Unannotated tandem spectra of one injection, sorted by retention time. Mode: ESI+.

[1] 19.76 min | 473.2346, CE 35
| mass | Height |
| ----- | ----- |
| 265.225 | 999 |
| 133.158 | 248 |
| 455.490 | 221 |
| 368.818 | 220 |
| 340.995 | 215 |
| 174.991 | 198 |
| 295.043 | 112 |
| 259.072 | 112 |
| 426.379 | 105 |
| 427.233 | 104 |
| 368.074 | 91 |
| 419.257 | 80 |
| 437.267 | 78 |
| 422.277 | 76 |
| 360.359 | 70 |
| 328.128 | 69 |
| 367.280 | 65 |
| 258.322 | 64 |
| 338.925 | 58 |
| 352.789 | 57 |
| 394.483 | 41 |
| 428.958 | 41 |

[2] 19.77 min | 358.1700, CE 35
| mass | Height |
| ----- | ----- |
| 294.955 | 999 |
| 340.778 | 607 |
| 258.898 | 344 |
| 294.264 | 162 |
| 339.761 | 152 |
| 208.959 | 119 |
| 114.974 | 67 |
| 258.141 | 60 |
| 314.393 | 27 |
| 163.023 | 24 |
| 149.982 | 23 |
| 133.046 | 22 |

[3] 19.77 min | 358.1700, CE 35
| mass | Height |
| ----- | ----- |
| 294.953 | 999 |
| 340.796 | 639 |
| 258.793 | 374 |
| 340.051 | 168 |
| 208.894 | 151 |
| 296.054 | 141 |
| 114.998 | 75 |
| 341.902 | 61 |
| 312.988 | 49 |
| 294.267 | 39 |
| 240.797 | 35 |
| 260.031 | 30 |
| 151.072 | 28 |
| 257.857 | 24 |
| 227.135 | 24 |
| 277.033 | 24 |

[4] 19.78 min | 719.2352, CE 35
| mass | Height |
| ----- | ----- |
| 591.309 | 999 |
| 549.474 | 679 |
| 540.482 | 361 |
| 557.335 | 331 |
| 385.340 | 330 |
| 395.143 | 313 |
| 395.923 | 247 |
| 496.556 | 159 |
| 585.516 | 119 |

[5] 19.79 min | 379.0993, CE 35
| mass | Height |
| ----- | ----- |
| 247.090 | 999 |
| 361.064 | 463 |
| 355.807 | 321 |
| 322.816 | 282 |
| 313.281 | 233 |
| 333.089 | 215 |
| 342.935 | 131 |
| 364.281 | 109 |
| 350.695 | 107 |
| 265.037 | 106 |
| 259.053 | 80 |
| 277.257 | 77 |
| 307.145 | 75 |
| 331.206 | 66 |
| 248.890 | 61 |
| 251.268 | 60 |
| 325.052 | 60 |
| 273.192 | 57 |
| 294.160 | 57 |
| 301.080 | 55 |
| 370.231 | 54 |
| 319.040 | 53 |

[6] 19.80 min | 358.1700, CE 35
| mass | Height |
| ----- | ----- |
| 295.008 | 999 |
| 340.842 | 578 |
| 258.885 | 325 |
| 294.335 | 214 |
| 340.056 | 204 |
| 208.794 | 152 |
| 114.968 | 80 |
| 258.253 | 67 |
| 150.001 | 40 |
| 178.879 | 33 |
| 296.678 | 27 |
| 240.992 | 26 |
| 276.937 | 21 |
| 133.001 | 20 |

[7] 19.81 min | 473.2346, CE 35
| mass | Height |
| ----- | ----- |
| 265.185 | 999 |
| 133.062 | 235 |
| 259.019 | 147 |
| 368.794 | 146 |
| 427.347 | 134 |
| 295.142 | 131 |
| 340.703 | 127 |
| 455.290 | 91 |
| 461.181 | 79 |
| 280.232 | 76 |
| 401.168 | 66 |
| 209.237 | 66 |
| 395.357 | 64 |
| 441.009 | 61 |
| 283.111 | 58 |
| 175.178 | 55 |
| 412.244 | 48 |
| 452.491 | 48 |
| 347.132 | 44 |
| 264.236 | 39 |
| 437.325 | 38 |
| 412.886 | 38 |

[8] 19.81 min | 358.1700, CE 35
| mass | Height |
| ----- | ----- |
| 295.016 | 999 |
| 340.852 | 880 |
| 258.828 | 336 |
| 296.028 | 197 |
| 294.303 | 179 |
| 208.870 | 114 |
| 114.927 | 106 |
| 258.061 | 89 |
| 339.868 | 86 |
| 313.058 | 72 |
| 178.805 | 44 |
| 241.008 | 44 |
| 259.884 | 43 |
| 133.037 | 39 |
| 163.020 | 32 |
| 150.864 | 29 |
| 210.037 | 23 |

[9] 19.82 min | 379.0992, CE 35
| mass | Height |
| ----- | ----- |
| 361.193 | 999 |
| 247.064 | 304 |
| 323.110 | 213 |
| 289.198 | 183 |
| 332.900 | 145 |
| 248.943 | 144 |
| 312.871 | 118 |
| 275.039 | 104 |
| 174.839 | 98 |
| 363.012 | 87 |
| 149.143 | 86 |
| 335.689 | 83 |
| 350.890 | 82 |
| 301.251 | 81 |
| 199.186 | 79 |
| 179.204 | 64 |
| 274.019 | 64 |
| 322.101 | 62 |
| 216.934 | 60 |
| 282.950 | 59 |
| 337.886 | 55 |
| 281.699 | 43 |

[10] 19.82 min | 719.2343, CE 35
| mass | Height |
| ----- | ----- |
| 683.538 | 999 |
| 701.127 | 870 |
| 331.362 | 658 |
| 467.542 | 657 |
| 395.019 | 639 |
| 586.173 | 563 |
| 557.073 | 402 |
| 659.428 | 301 |
| 378.152 | 280 |
| 447.322 | 240 |

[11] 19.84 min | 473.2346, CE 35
| mass | Height |
| ----- | ----- |
| 265.204 | 999 |
| 340.950 | 262 |
| 133.155 | 179 |
| 174.998 | 171 |
| 368.966 | 160 |
| 368.074 | 146 |
| 455.536 | 143 |
| 295.055 | 121 |
| 258.968 | 68 |
| 427.301 | 57 |
| 257.987 | 53 |
| 277.249 | 53 |
| 371.416 | 42 |
| 437.486 | 36 |
| 286.792 | 34 |
| 362.057 | 30 |
| 372.985 | 29 |
| 205.079 | 20 |

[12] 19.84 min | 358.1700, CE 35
| mass | Height |
| ----- | ----- |
| 294.908 | 999 |
| 340.780 | 501 |
| 258.925 | 296 |
| 339.975 | 180 |
| 209.010 | 149 |
| 258.137 | 83 |
| 114.932 | 71 |
| 150.156 | 41 |
| 226.050 | 26 |

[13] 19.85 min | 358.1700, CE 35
| mass | Height |
| ----- | ----- |
| 295.007 | 999 |
| 340.824 | 759 |
| 258.759 | 412 |
| 294.344 | 204 |
| 208.922 | 113 |
| 114.972 | 109 |
| 340.131 | 107 |
| 296.037 | 106 |
| 257.984 | 69 |
| 226.998 | 48 |
| 178.808 | 37 |
| 259.974 | 32 |
| 241.066 | 30 |
| 339.310 | 28 |
| 162.987 | 28 |
| 276.971 | 24 |

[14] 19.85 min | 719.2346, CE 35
| mass | Height |
| ----- | ----- |
| 637.727 | 999 |
| 396.193 | 742 |
| 586.919 | 666 |
| 589.936 | 479 |
| 395.250 | 461 |
| 364.053 | 355 |
| 303.032 | 306 |
| 451.426 | 187 |

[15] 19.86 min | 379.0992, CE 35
| mass | Height |
| ----- | ----- |
| 247.148 | 999 |
| 323.038 | 504 |
| 361.133 | 479 |
| 319.099 | 181 |
| 312.733 | 174 |
| 289.251 | 165 |
| 335.078 | 136 |
| 333.061 | 130 |
| 267.160 | 120 |
| 355.850 | 116 |
| 360.368 | 115 |
| 316.968 | 87 |
| 205.055 | 86 |
| 332.082 | 73 |
| 249.252 | 73 |
| 306.902 | 70 |
| 276.909 | 69 |
| 244.197 | 61 |
| 351.122 | 55 |
| 330.408 | 55 |
| 337.122 | 49 |
| 348.136 | 48 |

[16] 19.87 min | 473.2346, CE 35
| mass | Height |
| ----- | ----- |
| 265.189 | 999 |
| 454.774 | 298 |
| 258.893 | 230 |
| 133.062 | 187 |
| 295.113 | 141 |
| 369.216 | 111 |
| 427.192 | 76 |
| 175.049 | 66 |
| 161.193 | 60 |
| 340.794 | 60 |
| 408.155 | 47 |
| 432.433 | 42 |
| 417.105 | 37 |
| 344.853 | 30 |
| 256.287 | 30 |
| 196.031 | 29 |
| 268.826 | 26 |
| 339.370 | 25 |
| 395.098 | 25 |
| 179.153 | 24 |
| 322.733 | 24 |
| 335.944 | 24 |

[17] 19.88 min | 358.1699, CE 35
| mass | Height |
| ----- | ----- |
| 295.058 | 999 |
| 340.726 | 753 |
| 258.929 | 386 |
| 294.349 | 200 |
| 208.861 | 155 |
| 114.974 | 92 |
| 258.100 | 68 |
| 163.046 | 32 |
| 226.055 | 30 |
| 132.936 | 27 |
| 240.907 | 27 |
| 178.832 | 25 |
| 149.991 | 20 |

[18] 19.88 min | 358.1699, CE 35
| mass | Height |
| ----- | ----- |
| 294.903 | 999 |
| 340.766 | 599 |
| 258.762 | 369 |
| 208.895 | 149 |
| 339.986 | 130 |
| 296.008 | 113 |
| 114.958 | 85 |
| 341.876 | 68 |
| 259.834 | 50 |
| 227.052 | 37 |
| 151.070 | 34 |
| 241.052 | 33 |
| 162.830 | 31 |
| 313.286 | 27 |

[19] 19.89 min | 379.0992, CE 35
| mass | Height |
| ----- | ----- |
| 247.070 | 999 |
| 361.093 | 369 |
| 323.086 | 252 |
| 316.839 | 203 |
| 360.339 | 149 |
| 369.186 | 135 |
| 333.087 | 123 |
| 313.321 | 117 |
| 249.133 | 107 |
| 331.088 | 88 |
| 361.707 | 86 |
| 322.096 | 71 |
| 251.068 | 65 |
| 266.281 | 62 |
| 338.132 | 59 |
| 258.804 | 58 |
| 337.209 | 57 |
| 171.120 | 56 |
| 290.145 | 52 |
| 267.079 | 49 |
| 343.224 | 48 |
| 280.335 | 47 |

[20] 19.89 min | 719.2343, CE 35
| mass | Height |
| ----- | ----- |
| 701.614 | 999 |
| 604.521 | 546 |
| 589.368 | 458 |
| 584.893 | 355 |
| 396.307 | 282 |
| 364.924 | 187 |
| 586.455 | 131 |

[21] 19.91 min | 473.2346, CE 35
| mass | Height |
| ----- | ----- |
| 265.079 | 999 |
| 368.708 | 287 |
| 294.995 | 201 |
| 427.111 | 193 |
| 455.133 | 156 |
| 340.966 | 107 |
| 259.115 | 106 |
| 428.151 | 87 |
| 453.867 | 62 |
| 174.938 | 60 |
| 407.193 | 50 |
| 293.892 | 50 |
| 169.142 | 44 |
| 383.092 | 42 |
| 145.172 | 39 |
| 395.147 | 37 |
| 248.149 | 36 |
| 292.831 | 36 |
| 323.183 | 34 |
| 436.812 | 33 |
| 382.181 | 32 |
| 413.339 | 25 |

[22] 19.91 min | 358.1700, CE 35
| mass | Height |
| ----- | ----- |
| 294.929 | 999 |
| 340.837 | 376 |
| 340.225 | 322 |
| 258.853 | 298 |
| 208.938 | 119 |
| 258.052 | 95 |
| 314.326 | 28 |
| 178.809 | 25 |
| 226.141 | 23 |
| 132.947 | 22 |
| 241.022 | 21 |

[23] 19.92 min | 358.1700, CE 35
| mass | Height |
| ----- | ----- |
| 294.973 | 999 |
| 340.920 | 795 |
| 258.826 | 415 |
| 294.210 | 187 |
| 339.845 | 121 |
| 295.986 | 121 |
| 208.833 | 97 |
| 115.019 | 89 |
| 257.949 | 60 |
| 276.953 | 44 |
| 151.091 | 37 |
| 259.971 | 36 |
| 313.135 | 35 |
| 133.050 | 35 |
| 241.045 | 25 |
| 229.027 | 24 |
| 226.811 | 20 |

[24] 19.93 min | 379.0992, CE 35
| mass | Height |
| ----- | ----- |
| 361.084 | 999 |
| 247.172 | 555 |
| 333.235 | 356 |
| 323.110 | 237 |
| 319.163 | 202 |
| 331.178 | 178 |
| 360.102 | 157 |
| 267.062 | 127 |
| 248.921 | 108 |
| 363.368 | 88 |
| 333.931 | 82 |
| 218.987 | 71 |
| 348.265 | 69 |
| 245.142 | 69 |
| 137.114 | 68 |
| 188.968 | 61 |
| 335.235 | 59 |
| 302.271 | 58 |
| 314.075 | 57 |
| 234.177 | 52 |
| 205.175 | 46 |
| 253.968 | 46 |

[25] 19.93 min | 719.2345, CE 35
| mass | Height |
| ----- | ----- |
| 319.308 | 999 |
| 503.231 | 822 |
| 656.963 | 820 |
| 419.467 | 804 |
| 306.929 | 645 |
| 627.441 | 444 |
| 365.037 | 365 |
| 556.900 | 340 |
| 259.225 | 321 |
| 540.986 | 300 |

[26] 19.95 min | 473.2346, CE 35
| mass | Height |
| ----- | ----- |
| 265.109 | 999 |
| 295.110 | 316 |
| 175.133 | 282 |
| 133.000 | 221 |
| 369.088 | 180 |
| 259.075 | 121 |
| 427.332 | 108 |
| 368.319 | 106 |
| 399.331 | 85 |
| 426.656 | 80 |
| 391.797 | 79 |
| 437.451 | 66 |
| 412.751 | 62 |
| 267.258 | 62 |
| 371.032 | 59 |
| 455.254 | 51 |
| 219.041 | 49 |
| 161.106 | 40 |
| 445.132 | 39 |
| 361.035 | 35 |
| 441.284 | 35 |
| 450.128 | 32 |

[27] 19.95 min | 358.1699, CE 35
| mass | Height |
| ----- | ----- |
| 294.859 | 999 |
| 258.828 | 389 |
| 208.904 | 130 |
| 258.037 | 88 |
| 114.934 | 74 |
| 339.222 | 50 |
| 178.824 | 36 |
| 226.070 | 33 |
| 162.989 | 32 |
| 296.326 | 30 |
| 241.175 | 26 |
| 150.004 | 25 |
| 132.842 | 24 |

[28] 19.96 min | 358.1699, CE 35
| mass | Height |
| ----- | ----- |
| 295.083 | 999 |
| 340.746 | 923 |
| 258.713 | 433 |
| 296.052 | 151 |
| 208.858 | 145 |
| 114.973 | 95 |
| 259.897 | 70 |
| 339.800 | 46 |
| 277.026 | 46 |
| 162.885 | 38 |
| 241.157 | 37 |
| 151.080 | 33 |
| 312.744 | 29 |
| 178.823 | 24 |
| 227.155 | 23 |
| 132.976 | 23 |

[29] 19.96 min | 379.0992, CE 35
| mass | Height |
| ----- | ----- |
| 247.141 | 999 |
| 361.264 | 319 |
| 323.002 | 286 |
| 249.055 | 195 |
| 264.728 | 186 |
| 333.235 | 179 |
| 315.247 | 178 |
| 318.855 | 171 |
| 335.312 | 151 |
| 316.908 | 148 |
| 357.984 | 134 |
| 170.993 | 116 |
| 332.083 | 101 |
| 338.099 | 91 |
| 230.083 | 88 |
| 259.128 | 88 |
| 300.995 | 85 |
| 299.210 | 85 |
| 289.011 | 81 |
| 267.121 | 78 |
| 274.219 | 78 |
| 159.124 | 78 |

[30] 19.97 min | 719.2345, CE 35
| mass | Height |
| ----- | ----- |
| 379.230 | 999 |
| 527.244 | 840 |
| 478.321 | 743 |
| 585.329 | 695 |
| 395.248 | 569 |
| 643.020 | 540 |
| 525.776 | 446 |
| 447.128 | 348 |
| 680.601 | 236 |
| 614.888 | 189 |

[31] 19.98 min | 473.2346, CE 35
| mass | Height |
| ----- | ----- |
| 264.972 | 999 |
| 340.848 | 185 |
| 369.113 | 166 |
| 294.947 | 158 |
| 133.115 | 119 |
| 175.161 | 117 |
| 428.387 | 112 |
| 401.095 | 69 |
| 427.117 | 55 |
| 280.163 | 49 |
| 294.271 | 45 |
| 240.922 | 43 |
| 310.791 | 42 |
| 455.426 | 36 |
| 383.138 | 36 |
| 426.326 | 33 |
| 378.059 | 32 |
| 391.092 | 30 |
| 178.821 | 29 |
| 217.183 | 29 |
| 256.973 | 27 |
| 444.491 | 26 |

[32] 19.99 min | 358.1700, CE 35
| mass | Height |
| ----- | ----- |
| 295.074 | 999 |
| 340.708 | 687 |
| 258.759 | 384 |
| 294.259 | 170 |
| 339.873 | 164 |
| 209.025 | 88 |
| 115.001 | 88 |
| 241.101 | 39 |
| 257.766 | 34 |
| 150.063 | 23 |
| 162.805 | 22 |

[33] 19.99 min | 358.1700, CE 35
| mass | Height |
| ----- | ----- |
| 294.899 | 999 |
| 340.739 | 693 |
| 258.902 | 297 |
| 258.263 | 132 |
| 208.803 | 128 |
| 295.972 | 123 |
| 339.941 | 95 |
| 114.952 | 81 |
| 341.925 | 70 |
| 312.895 | 34 |
| 240.947 | 31 |
| 259.962 | 30 |
| 133.022 | 29 |
| 150.980 | 28 |
| 338.813 | 26 |

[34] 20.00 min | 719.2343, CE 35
| mass | Height |
| ----- | ----- |
| 615.109 | 999 |
| 654.763 | 696 |
| 379.406 | 565 |
| 514.937 | 413 |
| 395.148 | 280 |
| 585.449 | 185 |

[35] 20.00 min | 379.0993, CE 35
| mass | Height |
| ----- | ----- |
| 247.100 | 999 |
| 323.180 | 767 |
| 361.222 | 524 |
| 248.871 | 300 |
| 335.207 | 172 |
| 267.115 | 159 |
| 316.985 | 158 |
| 312.239 | 151 |
| 349.175 | 142 |
| 305.355 | 140 |
| 273.246 | 124 |
| 276.328 | 123 |
| 258.214 | 110 |
| 321.094 | 108 |
| 265.049 | 106 |
| 340.154 | 82 |
| 359.940 | 82 |
| 330.990 | 79 |
| 319.037 | 77 |
| 259.108 | 68 |
| 197.032 | 67 |
| 187.170 | 67 |

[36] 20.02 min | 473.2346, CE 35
| mass | Height |
| ----- | ----- |
| 265.053 | 999 |
| 133.061 | 274 |
| 455.110 | 225 |
| 295.111 | 220 |
| 426.930 | 144 |
| 258.863 | 112 |
| 175.055 | 103 |
| 360.900 | 93 |
| 367.953 | 80 |
| 425.768 | 72 |
| 408.745 | 59 |
| 454.262 | 56 |
| 368.725 | 55 |
| 365.418 | 49 |
| 323.214 | 49 |
| 352.951 | 44 |
| 249.135 | 42 |
| 310.677 | 39 |
| 277.064 | 38 |
| 396.241 | 33 |
| 305.104 | 33 |
| 341.229 | 31 |

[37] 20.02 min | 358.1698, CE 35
| mass | Height |
| ----- | ----- |
| 295.101 | 999 |
| 258.826 | 424 |
| 209.001 | 147 |
| 115.015 | 89 |
| 258.076 | 72 |
| 339.118 | 49 |
| 240.880 | 47 |
| 178.908 | 46 |
| 225.883 | 44 |
| 293.317 | 29 |
| 150.022 | 27 |
| 163.081 | 27 |
| 341.374 | 20 |

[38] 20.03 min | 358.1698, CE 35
| mass | Height |
| ----- | ----- |
| 294.984 | 999 |
| 340.657 | 970 |
| 258.790 | 450 |
| 296.088 | 199 |
| 208.833 | 172 |
| 339.910 | 143 |
| 114.967 | 129 |
| 341.709 | 125 |
| 257.940 | 64 |
| 259.987 | 49 |
| 313.227 | 40 |
| 276.877 | 39 |
| 227.105 | 36 |
| 241.026 | 35 |
| 293.120 | 32 |
| 150.890 | 26 |

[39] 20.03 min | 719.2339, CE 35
| mass | Height |
| ----- | ----- |
| 510.897 | 999 |
| 396.377 | 551 |
| 700.843 | 538 |
| 587.265 | 526 |
| 639.600 | 430 |
| 544.910 | 320 |
| 360.279 | 276 |
| 305.151 | 207 |
| 497.282 | 207 |
| 563.569 | 152 |
| 561.186 | 133 |
| 585.361 | 116 |

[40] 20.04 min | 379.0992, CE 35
| mass | Height |
| ----- | ----- |
| 361.200 | 999 |
| 247.079 | 678 |
| 323.113 | 233 |
| 249.142 | 172 |
| 321.082 | 153 |
| 287.292 | 128 |
| 348.261 | 124 |
| 334.898 | 97 |
| 282.702 | 97 |
| 331.219 | 80 |
| 313.044 | 79 |
| 230.280 | 78 |
| 248.225 | 72 |
| 342.954 | 69 |
| 275.108 | 67 |
| 334.132 | 64 |
| 355.715 | 63 |
| 289.008 | 58 |
| 325.028 | 54 |
| 231.055 | 54 |
| 333.376 | 53 |
| 211.014 | 51 |

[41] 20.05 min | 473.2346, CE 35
| mass | Height |
| ----- | ----- |
| 265.161 | 999 |
| 133.020 | 315 |
| 294.958 | 309 |
| 427.033 | 186 |
| 360.922 | 130 |
| 368.364 | 127 |
| 259.125 | 103 |
| 455.245 | 102 |
| 175.159 | 71 |
| 443.489 | 69 |
| 449.483 | 56 |
| 369.273 | 50 |
| 430.268 | 46 |
| 341.139 | 44 |
| 331.261 | 37 |
| 276.869 | 35 |
| 399.698 | 32 |
| 456.284 | 30 |
| 241.132 | 29 |
| 160.131 | 29 |
| 409.230 | 29 |
| 244.969 | 28 |

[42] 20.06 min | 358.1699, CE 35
| mass | Height |
| ----- | ----- |
| 294.965 | 999 |
| 340.753 | 789 |
| 258.778 | 420 |
| 208.839 | 176 |
| 294.275 | 139 |
| 339.706 | 104 |
| 114.869 | 72 |
| 226.012 | 40 |
| 277.007 | 36 |
| 240.933 | 35 |
| 178.903 | 30 |
| 292.971 | 26 |
| 150.081 | 25 |
| 314.300 | 21 |

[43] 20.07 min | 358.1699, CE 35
| mass | Height |
| ----- | ----- |
| 294.916 | 999 |
| 340.740 | 666 |
| 258.740 | 337 |
| 295.967 | 211 |
| 341.832 | 116 |
| 340.067 | 116 |
| 208.953 | 110 |
| 115.009 | 96 |
| 259.934 | 45 |
| 293.680 | 37 |
| 257.761 | 36 |
| 178.873 | 35 |
| 313.179 | 33 |
| 151.115 | 26 |
| 227.158 | 25 |
| 133.053 | 20 |

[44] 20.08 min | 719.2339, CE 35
| mass | Height |
| ----- | ----- |
| 674.102 | 999 |
| 463.378 | 360 |
| 381.139 | 296 |
| 585.103 | 270 |
| 539.995 | 220 |
| 529.027 | 172 |
| 394.917 | 138 |
| 373.390 | 120 |
| 540.948 | 91 |
| 615.190 | 82 |

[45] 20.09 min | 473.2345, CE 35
| mass | Height |
| ----- | ----- |
| 265.298 | 999 |
| 368.420 | 373 |
| 340.909 | 329 |
| 295.092 | 297 |
| 133.056 | 287 |
| 454.798 | 213 |
| 174.972 | 208 |
| 427.101 | 183 |
| 406.701 | 127 |
| 395.816 | 90 |
| 409.079 | 90 |
| 241.179 | 74 |
| 455.532 | 73 |
| 445.322 | 70 |
| 397.275 | 64 |
| 428.487 | 58 |
| 262.899 | 57 |
| 376.126 | 52 |
| 311.217 | 52 |
| 413.018 | 49 |
| 382.041 | 45 |
| 369.991 | 43 |

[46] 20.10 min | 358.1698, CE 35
| mass | Height |
| ----- | ----- |
| 295.156 | 999 |
| 340.733 | 776 |
| 258.892 | 456 |
| 208.972 | 167 |
| 115.028 | 139 |
| 226.084 | 59 |
| 162.942 | 57 |
| 257.846 | 46 |
| 150.087 | 39 |
| 144.989 | 31 |
| 241.146 | 28 |

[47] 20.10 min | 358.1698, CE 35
| mass | Height |
| ----- | ----- |
| 294.862 | 999 |
| 340.729 | 753 |
| 258.764 | 331 |
| 208.752 | 146 |
| 295.996 | 128 |
| 339.908 | 98 |
| 257.878 | 66 |
| 114.948 | 63 |
| 259.839 | 42 |
| 312.728 | 37 |
| 178.918 | 26 |
| 341.993 | 26 |
| 227.031 | 25 |

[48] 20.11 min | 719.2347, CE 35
| mass | Height |
| ----- | ----- |
| 379.409 | 999 |
| 587.258 | 703 |
| 395.290 | 596 |
| 401.414 | 562 |
| 571.157 | 560 |
| 629.062 | 439 |
| 365.289 | 370 |
| 483.403 | 308 |
| 396.153 | 238 |
| 692.257 | 220 |

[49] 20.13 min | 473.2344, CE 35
| mass | Height |
| ----- | ----- |
| 265.204 | 999 |
| 294.908 | 346 |
| 340.919 | 269 |
| 368.692 | 179 |
| 454.890 | 129 |
| 133.058 | 121 |
| 263.922 | 118 |
| 294.082 | 89 |
| 437.228 | 78 |
| 356.059 | 77 |
| 279.322 | 71 |
| 426.684 | 63 |
| 428.044 | 51 |
| 175.026 | 49 |
| 323.059 | 47 |
| 431.690 | 47 |
| 353.120 | 45 |
| 407.391 | 30 |
| 342.909 | 28 |
| 325.311 | 26 |
| 369.779 | 25 |
| 145.022 | 24 |

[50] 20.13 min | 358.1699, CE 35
| mass | Height |
| ----- | ----- |
| 294.930 | 999 |
| 258.747 | 391 |
| 341.113 | 179 |
| 208.817 | 151 |
| 294.229 | 117 |
| 115.045 | 79 |
| 178.793 | 35 |
| 150.045 | 31 |
| 296.355 | 30 |
| 226.142 | 23 |

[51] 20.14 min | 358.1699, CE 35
| mass | Height |
| ----- | ----- |
| 295.038 | 999 |
| 340.422 | 473 |
| 258.816 | 394 |
| 341.089 | 390 |
| 208.771 | 145 |
| 114.998 | 117 |
| 295.941 | 113 |
| 257.927 | 68 |
| 259.887 | 38 |
| 151.054 | 29 |
| 162.990 | 28 |
| 342.142 | 27 |
| 313.174 | 25 |
| 133.110 | 21 |
| 240.936 | 21 |

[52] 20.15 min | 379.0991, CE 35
| mass | Height |
| ----- | ----- |
| 247.094 | 999 |
| 361.171 | 656 |
| 242.855 | 173 |
| 235.166 | 159 |
| 333.310 | 151 |
| 335.112 | 151 |
| 348.848 | 135 |
| 363.214 | 123 |
| 339.988 | 121 |
| 273.147 | 114 |
| 370.112 | 110 |
| 241.101 | 108 |
| 293.068 | 98 |
| 313.215 | 95 |
| 319.357 | 78 |
| 170.896 | 75 |
| 286.322 | 75 |
| 338.046 | 74 |
| 249.108 | 72 |
| 266.903 | 62 |
| 321.297 | 60 |
| 205.201 | 59 |

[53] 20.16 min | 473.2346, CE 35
| mass | Height |
| ----- | ----- |
| 265.163 | 999 |
| 294.935 | 429 |
| 133.056 | 236 |
| 455.238 | 150 |
| 340.989 | 133 |
| 442.499 | 87 |
| 307.126 | 84 |
| 386.081 | 73 |
| 382.467 | 73 |
| 282.207 | 61 |
| 427.201 | 59 |
| 278.825 | 57 |
| 381.169 | 53 |
| 241.064 | 53 |
| 258.739 | 52 |
| 369.440 | 49 |
| 397.451 | 49 |
| 386.696 | 47 |
| 429.137 | 43 |
| 145.167 | 38 |
| 420.773 | 37 |
| 448.805 | 34 |

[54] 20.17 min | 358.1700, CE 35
| mass | Height |
| ----- | ----- |
| 294.890 | 999 |
| 340.658 | 674 |
| 258.902 | 312 |
| 208.825 | 125 |
| 339.417 | 67 |
| 114.996 | 62 |
| 257.852 | 46 |
| 241.132 | 24 |
| 226.178 | 22 |

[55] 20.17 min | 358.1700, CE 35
| mass | Height |
| ----- | ----- |
| 294.959 | 999 |
| 340.658 | 712 |
| 258.913 | 336 |
| 296.046 | 172 |
| 294.334 | 142 |
| 258.260 | 105 |
| 114.953 | 93 |
| 259.882 | 63 |
| 339.808 | 59 |
| 312.849 | 55 |
| 210.195 | 37 |
| 162.886 | 31 |
| 276.927 | 26 |
| 105.970 | 25 |
| 227.098 | 25 |
| 338.798 | 24 |
| 257.055 | 24 |
| 179.021 | 22 |

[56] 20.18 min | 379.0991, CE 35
| mass | Height |
| ----- | ----- |
| 360.855 | 999 |
| 333.152 | 953 |
| 247.070 | 953 |
| 322.893 | 424 |
| 264.955 | 415 |
| 317.259 | 412 |
| 319.336 | 407 |
| 335.011 | 378 |
| 249.103 | 329 |
| 289.023 | 257 |
| 351.096 | 237 |
| 275.006 | 214 |
| 331.760 | 171 |
| 363.327 | 162 |
| 280.976 | 162 |
| 335.664 | 147 |
| 315.237 | 145 |
| 267.055 | 140 |
| 145.028 | 116 |
| 342.933 | 111 |
| 299.255 | 97 |
| 307.100 | 97 |

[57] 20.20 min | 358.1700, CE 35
| mass | Height |
| ----- | ----- |
| 294.886 | 999 |
| 340.675 | 662 |
| 258.918 | 325 |
| 208.871 | 154 |
| 339.816 | 124 |
| 114.991 | 76 |
| 258.162 | 49 |
| 149.896 | 30 |
| 226.162 | 29 |
| 241.073 | 23 |

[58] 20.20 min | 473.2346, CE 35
| mass | Height |
| ----- | ----- |
| 265.019 | 999 |
| 368.324 | 292 |
| 294.797 | 260 |
| 133.106 | 243 |
| 175.047 | 151 |
| 369.130 | 142 |
| 419.484 | 90 |
| 428.317 | 82 |
| 455.230 | 78 |
| 312.219 | 75 |
| 395.432 | 72 |
| 324.758 | 70 |
| 413.162 | 67 |
| 385.282 | 66 |
| 179.179 | 53 |
| 359.370 | 49 |
| 258.765 | 48 |
| 407.286 | 38 |
| 426.033 | 37 |
| 427.384 | 35 |
| 386.365 | 33 |
| 405.228 | 30 |

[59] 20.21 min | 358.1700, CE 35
| mass | Height |
| ----- | ----- |
| 294.987 | 999 |
| 340.689 | 837 |
| 258.833 | 443 |
| 294.342 | 213 |
| 341.775 | 147 |
| 258.122 | 143 |
| 208.804 | 142 |
| 296.068 | 140 |
| 114.995 | 84 |
| 178.911 | 44 |
| 151.002 | 44 |
| 259.918 | 36 |
| 276.842 | 36 |
| 162.974 | 35 |
| 313.217 | 33 |
| 227.161 | 24 |
| 312.381 | 23 |

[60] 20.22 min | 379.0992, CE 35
| mass | Height |
| ----- | ----- |
| 360.998 | 999 |
| 247.158 | 312 |
| 334.975 | 190 |
| 343.190 | 145 |
| 333.121 | 142 |
| 312.157 | 125 |
| 249.024 | 121 |
| 288.896 | 120 |
| 323.037 | 117 |
| 313.324 | 105 |
| 337.947 | 99 |
| 363.235 | 89 |
| 273.251 | 85 |
| 277.031 | 64 |
| 149.172 | 63 |
| 302.233 | 58 |
| 245.128 | 57 |
| 267.022 | 51 |
| 226.933 | 50 |
| 314.869 | 44 |
| 279.796 | 43 |
| 291.133 | 37 |

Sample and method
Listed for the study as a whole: Petroselinum crispum, blank sample
MS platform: LTQ-FT (Thermo Fisher Scientific)
This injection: treatment: cultivation shelf grown, 15N labeled; tissue: root; organism: Petroselinum crispum
Project: LC-MS analysis of parsley
